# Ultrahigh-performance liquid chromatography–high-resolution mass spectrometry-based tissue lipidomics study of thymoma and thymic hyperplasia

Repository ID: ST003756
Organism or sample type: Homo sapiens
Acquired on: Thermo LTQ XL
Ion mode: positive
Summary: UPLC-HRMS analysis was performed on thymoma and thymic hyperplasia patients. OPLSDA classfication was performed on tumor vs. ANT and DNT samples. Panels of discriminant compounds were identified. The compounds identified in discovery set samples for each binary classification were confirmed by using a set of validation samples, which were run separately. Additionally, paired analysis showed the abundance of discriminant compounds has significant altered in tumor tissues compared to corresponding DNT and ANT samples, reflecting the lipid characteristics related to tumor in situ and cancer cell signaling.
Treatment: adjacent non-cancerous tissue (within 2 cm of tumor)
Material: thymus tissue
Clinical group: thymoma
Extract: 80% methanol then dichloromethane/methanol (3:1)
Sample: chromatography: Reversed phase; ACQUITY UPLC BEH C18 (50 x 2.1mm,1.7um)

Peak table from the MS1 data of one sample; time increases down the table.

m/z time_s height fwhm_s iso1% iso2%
782.893 383 6.5e3 7 - -
1165.905 383 6.5e3 11 97 -
782.884 383 6.2e3 7 - -
762.046 384 1.1e4 14 - -
904.590 384 6.9e3 8 - -
808.502 384 6.7e3 13 - -
928.587 385 9.9e3 9 66 -
742.574 385 8.0e3 13 55 -
338.327 385 6.9e3 4 - -
428.336 385 6.8e3 40 - -
830.564 386 1.6e4 12 56 -
384.358 386 1.4e4 14 - -
732.523 386 1.2e4 10 40 -
769.592 386 7.0e3 23 - -
792.596 386 6.0e3 7 - -
429.392 386 5.9e3 8 - -
202.149 387 6.9e3 12 - -
703.472 387 6.5e3 9 - -
368.424 387 5.2e3 12 - -
808.635 388 1.6e4 8 - -
384.359 388 1.2e4 28 - -
809.548 388 1.1e4 10 - -
808.528 388 9.3e3 11 - -
732.578 388 8.6e3 7 - -
703.623 389 1.4e4 9 - -
703.447 389 5.7e3 7 - -
703.653 390 1.0e4 6 - -
808.516 390 8.8e3 12 - -
808.486 390 6.7e3 8 - -
808.679 390 5.2e3 5 - -
443.395 391 1.4e4 16 - -
789.667 391 9.2e3 33 - -
509.503 391 6.4e3 9 - -
780.633 391 5.3e3 18 - -
790.572 391 6.1e4 11 53 -
703.639 391 1.4e4 16 - -
708.510 391 1.2e4 13 47 -
122.125 391 8.3e3 21 - -
1181.748 391 5.7e3 8 - -
199.980 395 1.6e4 21 - -
743.053 395 8.8e3 6 - -
816.549 395 7.9e3 5 - -
758.662 396 4.8e4 14 44 -
758.775 396 2.4e4 6 - -
760.624 396 1.1e4 4 - -
759.210 396 8.1e3 9 - -
338.324 396 7.7e3 8 - -
796.523 397 5.4e4 11 - -
758.472 397 5.1e4 10 - -
698.512 397 3.5e4 10 45 -
770.059 397 3.2e4 8 - -
758.298 397 1.9e4 10 95 -
758.925 397 1.5e4 5 89 -
758.246 397 1.5e4 14 - -
770.560 397 1.3e4 9 - -
758.971 397 1.3e4 10 84 -
759.409 397 1.2e4 5 126 -
759.861 397 1.1e4 9 77 -
759.110 397 1.1e4 10 157 -
760.475 397 1.0e4 7 - -
758.155 397 1.0e4 11 - -
759.021 397 9.8e3 14 141 -
775.543 397 8.3e3 6 - -
798.529 397 8.2e3 12 - -
837.607 397 7.0e3 10 - -
1148.850 397 5.6e3 4 - -
874.536 398 3.3e4 11 - -
778.041 398 2.6e4 10 49 -
759.697 398 2.2e4 9 - -
758.284 398 1.9e4 9 43 -
758.866 398 1.7e4 9 74 -
758.881 398 1.5e4 6 91 -
429.481 398 1.5e4 7 - -
758.913 398 1.4e4 14 95 -
758.228 398 1.3e4 5 - -
1197.321 398 1.2e4 6 107 -
618.453 398 1.0e4 6 - -
914.528 398 9.8e3 17 - -
759.169 398 9.7e3 9 - -
752.542 398 9.6e3 13 - -
758.058 398 9.3e3 4 208 -
761.310 398 9.2e3 12 - -
827.543 398 8.9e3 8 - -
759.126 398 8.6e3 10 - -
241.585 398 8.2e3 6 - -
315.540 398 7.8e3 5 - -
198.107 399 3.7e4 6 - -
758.813 399 2.7e4 11 44 -
189.770 399 2.4e4 10 - -
189.895 399 2.1e4 15 - -
758.876 399 2.1e4 7 53 -
758.323 399 2.1e4 9 102 -
398.761 399 2.0e4 13 - -
758.273 399 2.0e4 9 50 -
168.462 399 1.8e4 5 - -
761.004 399 1.7e4 10 48 -
758.979 399 1.5e4 6 74 -
758.220 399 1.4e4 4 - -
758.899 399 1.3e4 6 73 -
168.573 399 1.3e4 8 - -
757.572 399 1.2e4 11 - -
758.933 399 1.2e4 8 83 -
758.178 399 1.2e4 13 - -
758.188 399 1.1e4 11 - -
759.817 399 1.0e4 10 - -
1172.331 399 9.9e3 10 - -
759.847 399 9.2e3 8 95 -
759.145 399 9.1e3 9 - -
238.095 399 8.5e3 15 - -
198.190 399 7.3e3 21 - -
760.400 399 7.0e3 7 - -
722.555 399 6.8e3 17 - -
199.983 400 2.5e4 12 - -
782.534 400 2.4e4 8 52 -
769.557 400 2.3e4 11 - -
758.314 400 2.1e4 14 102 -
759.711 400 2.0e4 11 - -
758.254 400 1.5e4 8 150 -
758.306 400 1.4e4 14 - -
758.262 400 1.4e4 9 - -
759.257 400 1.3e4 11 96 -
758.200 400 1.3e4 10 - -
758.090 400 1.1e4 4 193 -
758.137 400 1.1e4 10 - -
758.118 400 9.1e3 10 - -
760.768 400 8.8e3 5 - -
761.024 400 7.0e3 8 - -
195.645 400 7.0e3 13 - -
1157.831 400 6.8e3 7 - -
283.839 400 6.5e3 9 - -
171.992 400 6.4e3 38 - -
751.089 400 5.9e3 4 - -
198.027 400 5.8e3 31 - -
762.578 401 5.4e4 14 13 -
189.645 401 5.0e4 14 13 -
758.687 401 4.6e4 13 49 -
283.742 401 4.6e4 20 - -
797.526 401 2.1e4 12 - -
1141.907 401 2.0e4 10 72 -
842.519 401 2.0e4 14 65 -
799.921 401 1.5e4 12 - -
793.549 401 1.5e4 10 103 -
758.958 401 1.2e4 10 - -
1148.833 401 1.2e4 4 75 -
760.890 401 1.1e4 4 - -
759.267 401 1.1e4 8 115 -
757.991 401 1.0e4 8 168 -
758.108 401 9.8e3 7 - -
764.675 401 9.7e3 10 - -
758.128 401 9.2e3 7 - -
760.753 401 8.3e3 9 - -
812.543 401 7.5e3 10 - -
792.425 401 6.5e3 11 - -
524.608 401 6.1e3 13 - -
758.488 402 7.0e4 6 48 22
758.482 402 5.8e4 12 58 -
759.653 402 4.9e4 10 24 -
777.540 402 4.4e4 5 - -
759.482 402 3.0e4 11 - -
758.401 402 2.5e4 8 85 -
758.338 402 2.1e4 8 75 -
875.540 402 1.6e4 13 - -
966.339 402 1.4e4 8 - -
759.737 402 1.3e4 11 - -
1172.837 402 1.3e4 7 - -
942.523 402 1.2e4 17 - -
846.541 402 1.2e4 15 67 -
759.245 402 1.2e4 6 - -
826.541 402 1.1e4 10 - -
682.558 402 1.0e4 7 - -
399.263 402 1.0e4 16 - -
759.835 402 1.0e4 11 - -
205.075 402 9.4e3 10 - -
760.969 402 9.3e3 10 - -
759.280 402 7.4e3 8 - -
784.547 402 5.4e4 16 - -
199.985 402 2.4e4 4 - -
758.372 402 2.4e4 11 - -
784.637 402 2.1e4 6 - -
273.494 402 1.6e4 10 - -
758.790 402 1.6e4 13 - -
782.628 402 1.2e4 7 - -
808.555 402 9.6e3 14 - -
759.006 402 9.5e3 11 - -
820.583 402 9.5e3 12 - -
760.011 402 8.7e3 9 - -
783.609 402 7.9e3 18 - -
275.212 402 7.1e3 14 - -
828.559 402 6.6e3 9 - -
198.109 403 4.0e4 26 - -
702.578 403 1.6e4 9 - -
758.890 403 1.5e4 12 - -
784.475 403 1.0e4 11 - -
192.856 403 8.1e3 10 - -
1170.340 403 7.0e3 6 - -
152.070 403 5.5e3 6 - -
537.165 403 5.4e3 6 - -
784.533 404 2.2e4 5 - -
690.506 404 1.4e4 11 - -
742.575 404 7.7e3 7 - -
758.744 405 1.6e4 5 - -
758.274 405 8.4e3 13 - -
868.536 405 6.7e3 5 - -
806.566 406 7.0e4 13 - -
196.148 406 1.5e4 15 - -
968.541 406 8.6e3 6 - -
759.448 406 7.4e3 13 - -
758.525 407 6.9e4 5 - -
822.538 407 1.5e4 8 41 -
196.399 407 9.1e3 10 - -
768.588 407 7.9e3 10 - -
705.548 407 7.9e3 7 - -
759.551 408 5.5e4 6 - -
784.621 408 5.3e4 15 45 17
784.515 408 2.4e4 12 35 26
198.107 408 2.3e4 7 - -
784.661 408 2.2e4 15 46 -
784.496 408 1.3e4 10 49 -
808.610 408 1.2e4 16 - -
785.517 408 1.2e4 11 53 -
785.654 408 1.1e4 9 - -
784.556 409 5.7e4 12 59 -
785.552 409 2.5e4 13 - -
705.561 409 1.4e4 11 44 -
743.533 409 1.3e4 11 - -
244.191 409 7.6e3 21 - -
808.622 409 7.0e3 18 - -
782.500 409 6.1e3 7 - -
854.573 410 2.6e4 11 67 -
705.620 410 1.4e4 10 - -
384.337 410 1.3e4 10 - -
784.446 410 7.8e3 7 - -
172.133 410 6.3e3 9 - -
618.491 410 6.0e3 12 - -
388.393 410 5.4e3 27 - -
767.559 411 1.3e4 6 - -
429.509 411 1.1e4 14 - -
900.550 411 7.6e3 14 - -
784.723 411 5.3e3 7 - -
382.331 412 2.6e4 79 21 60
758.685 412 1.4e4 23 - -
957.526 412 1.2e4 14 - -
864.639 412 7.5e3 9 - -
784.702 412 6.6e3 7 - -
632.524 413 5.9e4 8 32 -
818.604 413 5.2e4 9 47 -
704.596 413 9.8e3 16 - -
925.518 413 6.6e3 9 - -
726.533 413 5.2e3 6 - -
909.545 414 1.6e4 10 54 -
758.456 414 1.6e4 15 41 -
537.165 414 5.8e3 6 - -
660.555 415 7.2e3 11 - -
759.424 415 6.3e3 7 - -
114.091 415 6.0e3 14 - -
887.562 416 2.6e4 11 63 18
690.542 416 1.8e4 13 54 -
384.325 416 5.9e3 12 - -
758.346 416 5.9e3 8 - -
933.626 416 5.7e3 11 - -
758.801 416 5.7e3 6 - -
110.060 416 5.4e3 49 - -
524.503 417 5.5e4 8 30 -
627.534 417 1.5e4 14 58 -
930.604 417 1.1e4 12 - -
758.361 417 5.8e3 10 - -
766.592 418 1.4e4 8 - -
199.980 418 1.4e4 9 - -
758.432 418 1.2e4 15 - -
904.636 418 1.2e4 6 - -
758.733 418 9.4e3 17 - -
759.463 418 7.1e3 12 - -
703.606 418 6.4e3 14 - -
958.528 418 5.9e3 12 - -
796.583 419 2.1e4 10 53 -
758.663 419 1.9e4 14 - -
932.620 419 8.6e3 14 - -
758.266 419 5.7e3 7 - -
768.557 419 5.6e3 7 - -
758.791 419 5.5e3 9 - -
318.300 420 8.6e3 15 - -
758.369 420 7.5e3 13 191 -
759.448 420 7.3e3 6 - -
198.107 421 2.3e4 13 - -
809.609 421 1.3e4 20 - -
758.424 421 9.9e3 8 - -
618.505 421 6.8e3 10 - -
860.614 422 2.8e4 11 56 -
758.486 422 1.7e4 13 49 -
338.330 422 1.5e4 4 - -
429.517 422 1.2e4 8 - -
770.507 422 7.0e3 12 - -
760.540 422 6.7e3 7 - -
315.565 422 6.3e3 8 - -
411.769 422 6.3e3 9 - -
195.122 422 5.6e3 13 - -
758.535 423 5.7e4 13 - -
760.607 423 1.1e4 6 - -
275.277 423 5.2e3 12 - -
758.495 424 1.9e4 16 44 -
788.554 424 9.8e3 8 - -
784.485 424 1.1e4 11 - -
338.323 424 6.0e3 16 - -
784.644 425 1.7e4 12 - -
785.524 425 9.2e3 14 - -
786.568 425 7.8e3 21 - -
784.700 425 7.2e3 7 - -
785.658 425 7.1e3 7 - -
265.008 425 6.0e3 19 - -
762.527 426 6.7e4 15 40 9
792.551 426 3.2e4 14 43 16
784.535 426 1.5e4 27 53 -
966.410 426 7.3e3 10 - -
786.625 426 6.8e3 4 - -
758.703 426 6.7e3 9 - -
786.614 426 5.9e3 18 - -
784.435 426 5.4e3 9 - -
494.565 427 3.9e4 10 30 -
784.507 427 1.3e4 12 - -
784.709 427 7.6e3 7 - -
785.494 427 5.2e3 9 - -
784.658 428 1.8e4 15 - -
785.645 428 9.1e3 9 - -
575.479 428 7.4e3 16 - -
384.367 428 6.8e3 10 - -
900.550 428 5.4e3 6 - -
785.635 429 1.2e4 19 - -
738.505 429 8.0e3 12 - -
784.470 429 7.4e3 15 - -
575.466 429 7.4e3 15 - -
384.364 429 6.9e3 32 - -
784.456 429 6.5e3 6 - -
315.570 429 5.5e3 9 - -
748.549 430 7.5e3 6 - -
142.026 430 7.0e3 29 - -
758.604 431 5.5e4 6 48 -
785.621 431 2.4e4 11 - -
198.109 431 2.2e4 20 - -
384.337 431 2.1e4 25 - -
384.334 431 1.9e4 8 - -
784.671 431 1.1e4 18 44 -
116.081 431 7.6e3 13 - -
682.539 431 7.1e3 12 - -
554.513 431 6.6e3 7 - -
966.435 431 6.5e3 22 - -
384.325 431 6.1e3 21 - -
839.560 432 3.2e4 16 - -
151.035 432 9.5e3 18 - -
810.638 432 7.2e3 12 - -
267.983 432 6.9e3 50 - -
198.111 433 1.5e4 8 - -
784.680 433 6.9e3 7 72 -
834.522 433 6.3e3 19 - -
794.593 434 2.1e4 13 - -
199.984 434 1.5e4 11 - -
789.666 434 1.2e4 31 - -
675.675 434 9.0e3 69 - -
429.392 434 6.7e3 13 - -
743.560 434 6.6e3 7 - -
618.519 434 5.9e3 22 - -
283.019 434 5.6e3 57 - -
765.523 434 5.2e3 9 - -
838.558 435 7.0e4 14 - -
784.565 435 5.8e4 5 - -
384.356 435 2.4e4 27 - -
692.558 435 2.4e4 14 - -
429.530 435 7.4e3 19 - -
840.563 435 7.2e3 22 - -
195.122 435 7.1e3 17 - -
815.549 435 7.1e3 18 - -
782.597 435 6.1e3 6 - -
762.583 435 5.4e3 9 - -
411.770 435 5.2e3 7 - -
338.334 436 1.0e4 8 - -
784.514 436 7.6e3 12 - -
784.553 437 2.2e4 6 - -
564.389 437 9.9e3 11 - -
832.582 437 7.9e3 33 - -
810.570 437 7.5e3 10 45 -
174.128 437 6.0e3 31 - -
415.389 437 5.2e3 60 - -
125.986 437 2.4e4 31 - -
407.332 437 2.2e4 56 - -
693.561 437 1.0e4 9 - -
430.375 437 6.0e3 20 - -
614.176 438 1.4e4 11 - -
120.044 438 9.5e3 19 - -
332.331 438 9.3e3 33 - -
438.466 438 5.3e3 8 - -
767.685 439 2.7e4 58 - -
822.598 439 1.0e4 14 78 -
800.556 439 6.0e3 12 - -
790.670 439 5.8e3 36 - -
123.091 439 5.4e3 18 - -
436.341 440 1.2e4 27 - -
457.435 440 1.0e4 53 39 -
231.116 440 5.8e3 71 - -
116.143 441 3.0e4 59 - -
103.122 441 2.7e4 21 - -
758.547 441 1.6e4 11 - -
